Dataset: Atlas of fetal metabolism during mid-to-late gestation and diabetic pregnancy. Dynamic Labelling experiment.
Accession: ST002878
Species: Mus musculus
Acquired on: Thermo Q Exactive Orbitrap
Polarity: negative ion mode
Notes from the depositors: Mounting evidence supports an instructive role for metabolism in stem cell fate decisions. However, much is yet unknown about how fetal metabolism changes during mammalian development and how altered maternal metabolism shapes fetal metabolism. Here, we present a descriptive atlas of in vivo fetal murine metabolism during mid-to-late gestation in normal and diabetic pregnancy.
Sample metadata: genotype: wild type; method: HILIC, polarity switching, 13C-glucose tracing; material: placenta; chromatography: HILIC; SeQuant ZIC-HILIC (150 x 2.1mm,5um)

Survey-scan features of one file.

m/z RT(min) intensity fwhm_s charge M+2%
118.0395 7.11 1.7e5 40 - -
186.0269 7.11 1.6e5 18 - -
168.9527 7.11 1.3e5 28 - -
225.9811 7.11 1.3e5 18 - -
222.9763 7.11 1.2e5 21 - -
181.0255 7.11 1.2e5 21 - -
379.1436 7.11 1.1e5 27 - -
308.9170 7.11 1.1e5 21 - -
361.8948 7.11 1.1e5 18 - -
356.0502 7.11 9.8e4 21 - -
264.9274 7.11 9.5e4 21 - -
294.0945 7.11 9.3e4 25 - -
405.8842 7.11 9.1e4 15 - -
346.8725 7.11 8.9e4 21 - -
240.0377 7.11 8.8e4 15 - -
114.0261 7.11 8.6e4 34 - -
367.9285 7.11 8.4e4 15 - -
443.8393 7.11 8.4e4 12 - -
298.1127 7.11 7.5e4 31 - -
221.0514 7.11 7.3e4 31 - -
456.0058 7.11 6.7e4 15 - -
302.0994 7.11 6.3e4 15 - -
230.9427 7.11 6.2e4 15 - -
428.1066 7.11 6.1e4 12 - -
376.1331 7.11 5.9e4 24 - -
115.0295 7.11 5.1e4 27 - -
167.0639 7.11 5.0e4 34 - -
174.9761 7.11 5.0e4 15 - -
123.0468 7.11 3.4e4 25 - -
286.8520 7.17 1.7e5 12 - -
224.9726 7.17 1.6e5 18 - -
372.1283 7.17 1.5e5 24 - -
204.9061 7.17 1.4e5 9 - -
316.1441 7.17 1.2e5 18 - -
143.0332 7.17 1.2e5 43 - -
469.0868 7.17 1.1e5 12 - -
283.1122 7.17 9.9e4 12 - -
262.9288 7.17 8.8e4 15 - -
217.0815 7.17 8.8e4 12 - -
374.9969 7.17 7.6e4 12 - -
345.9209 7.17 7.5e4 15 - -
365.1334 7.17 6.9e4 24 - -
270.8781 7.17 6.3e4 9 - -
341.1480 7.17 5.1e4 12 - -
291.9530 7.17 4.9e4 12 - -
209.0287 7.17 4.8e4 18 - -
170.0999 7.17 3.9e4 64 - -
124.0084 7.22 1.6e5 15 - -
288.0654 7.22 1.2e5 15 - -
290.1175 7.22 1.2e5 24 - -
169.0060 7.22 1.1e5 15 - -
328.0358 7.22 7.5e4 15 - -
349.1598 7.22 5.9e4 27 - -
246.9547 7.22 3.5e4 15 - -
287.1072 7.22 3.4e4 12 - -
307.1131 7.26 1.9e5 37 - -
183.0395 7.26 1.3e5 15 - -
145.0965 7.26 1.3e5 21 - -
142.0493 7.26 9.3e4 12 - -
187.1072 7.26 8.8e4 18 - -
169.0602 7.26 6.6e4 12 - -
213.0154 7.26 6.5e4 21 - -
250.0482 7.26 6.3e4 12 - -
139.0496 7.26 4.6e4 15 - -
226.0584 7.26 2.8e4 12 - -
188.1024 7.31 1.8e5 21 - -
168.0414 7.31 1.5e5 31 - -
196.9243 7.31 1.4e5 28 - -
291.9229 7.31 1.2e5 12 - -
267.9618 7.31 1.2e5 12 - -
353.0500 7.31 9.3e4 16 - -
264.1075 7.31 9.1e4 27 - -
150.9929 7.31 7.4e4 12 - -
363.8627 7.31 6.6e4 12 - -
90.0455 7.31 6.3e4 15 - -
152.9344 7.31 5.2e4 25 - -
310.0086 7.31 5.0e4 9 - -
260.8962 7.31 4.5e4 22 - -
419.9251 7.31 4.3e4 19 - -
107.0437 7.31 3.2e4 22 - -
223.9926 7.37 1.9e5 16 - -
156.0285 7.37 1.3e5 12 - -
343.0892 7.37 1.0e5 16 - -
196.0211 7.37 8.2e4 19 - -
367.0656 7.37 7.2e4 12 - -
72.0076 7.37 6.8e4 34 - -
410.0966 7.37 4.8e4 13 - -
202.1181 7.37 4.2e4 16 - -
277.9778 7.37 2.7e4 16 - -
305.9384 7.42 1.5e5 16 - -
225.0978 7.42 1.0e5 25 - -
316.0327 7.42 9.2e4 16 - -
295.0184 7.42 8.2e4 13 - -
307.9694 7.42 7.3e4 28 - -
140.0101 7.42 7.2e4 28 - -
160.0000 7.42 6.5e4 13 - -
382.0984 7.42 5.4e4 19 - -
203.9899 7.42 5.1e4 13 - -
423.0277 7.42 5.0e4 31 - -
301.9643 7.42 3.3e4 28 - -
